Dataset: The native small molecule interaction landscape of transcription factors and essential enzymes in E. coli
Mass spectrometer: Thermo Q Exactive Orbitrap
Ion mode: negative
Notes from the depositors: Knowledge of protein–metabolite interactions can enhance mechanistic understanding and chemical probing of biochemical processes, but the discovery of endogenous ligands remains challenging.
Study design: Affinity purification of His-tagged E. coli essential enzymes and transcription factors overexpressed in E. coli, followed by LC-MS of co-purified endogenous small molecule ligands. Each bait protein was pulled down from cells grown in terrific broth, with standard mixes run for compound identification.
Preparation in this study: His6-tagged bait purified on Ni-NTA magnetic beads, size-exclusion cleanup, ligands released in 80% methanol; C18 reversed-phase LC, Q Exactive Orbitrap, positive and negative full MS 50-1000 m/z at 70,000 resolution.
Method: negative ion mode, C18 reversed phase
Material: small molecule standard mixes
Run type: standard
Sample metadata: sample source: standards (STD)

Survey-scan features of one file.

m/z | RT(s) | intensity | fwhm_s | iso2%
363.906 | 232 | 5.6e4 | 94 | -
607.213 | 232 | 4.5e4 | 17 | -
217.108 | 232 | 4.5e4 | 32 | -
380.896 | 232 | 4.1e4 | 44 | -
624.203 | 232 | 3.8e4 | 14 | -
411.855 | 232 | 3.3e4 | 80 | -
175.016 | 232 | 2.7e4 | 8 | -
239.074 | 232 | 2.6e4 | 53 | -
398.870 | 232 | 2.5e4 | 16 | -
359.208 | 232 | 2.4e4 | 5 | -
309.174 | 233 | 1.1e5 | 10 | -
238.895 | 233 | 6.9e4 | 140 | -
456.086 | 233 | 6.4e4 | 4 | -
288.917 | 233 | 5.7e4 | 76 | -
379.885 | 233 | 5.6e4 | 90 | -
259.155 | 233 | 3.9e4 | 25 | -
489.271 | 233 | 3.5e4 | 24 | -
582.788 | 233 | 3.5e4 | 54 | -
222.899 | 233 | 2.4e4 | 16 | -
279.163 | 234 | 1.2e5 | 11 | -
432.836 | 234 | 4.0e4 | 41 | -
578.810 | 234 | 3.6e4 | 25 | -
393.901 | 234 | 2.6e4 | 15 | -
240.950 | 234 | 2.3e4 | 19 | -
682.756 | 234 | 2.3e4 | 9 | -
323.168 | 235 | 1.1e5 | 14 | -
215.128 | 235 | 1.1e5 | 10 | -
271.192 | 235 | 9.0e4 | 14 | -
456.841 | 235 | 6.6e4 | 84 | -
434.220 | 235 | 5.1e4 | 52 | -
415.234 | 235 | 4.5e4 | 46 | -
409.165 | 235 | 3.5e4 | 15 | -
430.878 | 235 | 3.3e4 | 53 | -
417.249 | 235 | 2.5e4 | 11 | -
353.200 | 236 | 8.7e4 | 11 | -
620.805 | 236 | 5.4e4 | 48 | -
427.147 | 236 | 5.2e4 | 17 | -
387.202 | 236 | 4.1e4 | 56 | -
466.865 | 236 | 3.4e4 | 41 | -
505.266 | 236 | 3.1e4 | 30 | -
162.033 | 236 | 2.9e4 | 6 | -
313.145 | 237 | 5.6e4 | 4 | -
297.170 | 237 | 3.9e4 | 14 | -
543.088 | 237 | 2.5e4 | 5 | -
429.249 | 237 | 2.2e4 | 6 | -
325.201 | 238 | 6.1e4 | 14 | -
627.140 | 238 | 4.5e4 | 13 | -
392.842 | 238 | 4.2e4 | 67 | -
413.131 | 238 | 3.1e4 | 10 | -
221.081 | 239 | 9.1e4 | 6 | -
397.225 | 239 | 6.4e4 | 16 | -
369.134 | 239 | 5.4e4 | 14 | -
285.171 | 239 | 4.7e4 | 41 | -
710.752 | 239 | 3.8e4 | 52 | -
267.160 | 239 | 3.5e4 | 15 | -
155.070 | 239 | 2.8e4 | 29 | -
264.918 | 239 | 2.4e4 | 6 | -
369.229 | 240 | 1.1e5 | 18 | -
608.788 | 240 | 8.8e4 | 90 | -
163.075 | 240 | 6.4e4 | 7 | -
348.883 | 240 | 5.5e4 | 56 | -
418.875 | 240 | 4.6e4 | 50 | -
592.812 | 240 | 4.3e4 | 92 | -
223.133 | 240 | 3.1e4 | 7 | -
532.837 | 240 | 2.8e4 | 9 | -
501.108 | 241 | 1.1e5 | 8 | -
441.126 | 241 | 1.0e5 | 14 | -
594.808 | 241 | 6.5e4 | 65 | -
585.061 | 241 | 5.4e4 | 8 | -
243.066 | 241 | 4.8e4 | 9 | -
177.075 | 241 | 4.8e4 | 39 | -
441.251 | 241 | 4.4e4 | 11 | -
461.239 | 241 | 3.4e4 | 7 | -
548.833 | 241 | 3.2e4 | 7 | -
473.275 | 241 | 3.2e4 | 24 | -
382.894 | 241 | 2.9e4 | 60 | -
224.974 | 241 | 2.5e4 | 19 | -
446.856 | 242 | 1.1e5 | 76 | -
224.027 | 242 | 1.1e5 | 4 | -
355.158 | 242 | 8.9e4 | 41 | -
225.025 | 242 | 7.1e4 | 4 | -
337.184 | 242 | 6.8e4 | 15 | -
281.176 | 242 | 6.2e4 | 15 | -
572.781 | 242 | 6.0e4 | 50 | -
622.748 | 242 | 4.8e4 | 92 | -
546.817 | 242 | 4.2e4 | 50 | -
433.848 | 242 | 3.6e4 | 9 | -
377.921 | 242 | 3.0e4 | 33 | -
447.224 | 242 | 3.0e4 | 7 | -
597.968 | 242 | 2.7e4 | 4 | -
610.782 | 243 | 5.1e4 | 45 | -
421.226 | 243 | 4.7e4 | 7 | -
216.606 | 243 | 4.3e4 | 26 | -
460.871 | 243 | 3.8e4 | 57 | -
391.198 | 243 | 3.4e4 | 64 | -
240.892 | 243 | 3.1e4 | 109 | -
261.942 | 244 | 7.9e4 | 138 | -
476.848 | 244 | 5.1e4 | 59 | -
197.060 | 244 | 4.7e4 | 8 | -
382.123 | 244 | 4.2e4 | 5 | -
273.207 | 244 | 3.1e4 | 7 | -
301.166 | 244 | 2.8e4 | 64 | -
217.034 | 244 | 2.8e4 | 13 | -
385.223 | 244 | 2.8e4 | 28 | -
313.202 | 245 | 7.9e4 | 12 | -
287.186 | 245 | 7.6e4 | 11 | -
576.810 | 245 | 6.8e4 | 85 | -
183.010 | 245 | 6.2e4 | 28 | -
393.171 | 245 | 3.6e4 | 7 | -
596.768 | 245 | 3.1e4 | 30 | -
371.243 | 245 | 3.1e4 | 9 | -
203.016 | 246 | 1.2e5 | 5 | -
455.142 | 246 | 1.1e5 | 15 | -
378.917 | 246 | 8.3e4 | 73 | -
494.859 | 246 | 6.5e4 | 86 | -
549.079 | 246 | 5.2e4 | 4 | -
155.107 | 246 | 5.1e4 | 9 | -
355.212 | 246 | 4.3e4 | 39 | -
362.941 | 246 | 3.8e4 | 58 | -
192.948 | 247 | 3.2e4 | 57 | -
455.266 | 247 | 3.1e4 | 14 | -
323.188 | 248 | 7.6e4 | 13 | -
175.075 | 248 | 6.9e4 | 6 | -
637.043 | 248 | 6.7e4 | 4 | -
553.091 | 249 | 1.1e5 | 5 | -
177.091 | 249 | 1.0e5 | 8 | -
253.050 | 249 | 9.9e4 | 10 | -
361.150 | 249 | 9.4e4 | 5 | -
229.144 | 249 | 8.3e4 | 16 | -
479.091 | 249 | 7.6e4 | 4 | -
218.094 | 249 | 7.0e4 | 4 | -
399.238 | 249 | 4.2e4 | 38 | -
494.822 | 249 | 3.6e4 | 47 | -
416.135 | 250 | 7.9e4 | 20 | -
375.028 | 250 | 7.4e4 | 5 | -
441.162 | 250 | 4.7e4 | 18 | -
334.942 | 250 | 3.5e4 | 23 | -
191.107 | 250 | 3.2e4 | 17 | -
385.187 | 250 | 2.8e4 | 13 | -
403.023 | 251 | 1.1e5 | 4 | -
283.061 | 251 | 9.6e4 | 10 | -
229.020 | 251 | 7.8e4 | 6 | -
312.921 | 251 | 4.4e4 | 59 | -
445.244 | 252 | 2.9e4 | 47 | -
285.092 | 253 | 9.7e4 | 4 | -
291.124 | 253 | 6.1e4 | 9 | -
337.205 | 253 | 5.1e4 | 11 | -
397.259 | 253 | 3.6e4 | 7 | -
381.229 | 253 | 3.4e4 | 10 | -
199.097 | 253 | 2.9e4 | 19 | -
295.155 | 254 | 7.2e4 | 7 | -
268.887 | 254 | 6.1e4 | 101 | -
307.195 | 254 | 4.8e4 | 9 | -
251.165 | 254 | 3.8e4 | 10 | -
224.974 | 254 | 3.4e4 | 7 | -
548.832 | 254 | 3.4e4 | 7 | -
287.222 | 255 | 6.7e4 | 10 | -
556.805 | 255 | 3.9e4 | 51 | -
296.944 | 255 | 3.6e4 | 67 | -
324.862 | 255 | 3.6e4 | 64 | -
427.838 | 255 | 3.2e4 | 9 | -
405.264 | 256 | 7.4e4 | 5 | -
293.139 | 256 | 7.2e4 | 9 | -
357.228 | 256 | 5.9e4 | 34 | -
214.948 | 256 | 5.4e4 | 45 | -
252.969 | 256 | 5.0e4 | 35 | -
159.044 | 256 | 4.8e4 | 4 | -
235.170 | 256 | 4.2e4 | 5 | -
562.797 | 256 | 4.1e4 | 59 | -
345.155 | 256 | 3.6e4 | 16 | -
432.890 | 256 | 3.3e4 | 34 | -
510.816 | 256 | 3.2e4 | 18 | -
299.223 | 256 | 2.8e4 | 9 | -
466.865 | 256 | 2.6e4 | 8 | -
297.207 | 257 | 1.1e5 | 14 | -
316.911 | 257 | 6.6e4 | 59 | -
312.904 | 257 | 3.5e4 | 15 | -
393.900 | 257 | 3.3e4 | 9 | -
500.848 | 257 | 3.2e4 | 11 | -
508.839 | 258 | 9.2e4 | 110 | -
469.157 | 258 | 7.9e4 | 18 | -
325.201 | 258 | 6.7e4 | 11 | -
484.836 | 258 | 6.0e4 | 48 | -
638.798 | 258 | 5.7e4 | 31 | -
498.827 | 258 | 5.3e4 | 10 | -
266.932 | 258 | 3.7e4 | 43 | -
262.975 | 258 | 3.2e4 | 11 | -
624.762 | 259 | 7.2e4 | 87 | -
343.248 | 259 | 5.5e4 | 16 | -
652.814 | 259 | 3.5e4 | 13 | -
209.961 | 259 | 2.9e4 | 6 | -
253.180 | 260 | 1.1e5 | 9 | -
466.845 | 260 | 4.0e4 | 50 | -
264.935 | 261 | 6.1e4 | 96 | -
478.842 | 261 | 6.1e4 | 66 | -
602.807 | 261 | 4.9e4 | 18 | -
339.919 | 261 | 4.6e4 | 43 | -
768.756 | 261 | 4.4e4 | 16 | -
532.873 | 261 | 4.2e4 | 15 | -
264.928 | 261 | 3.4e4 | 18 | -
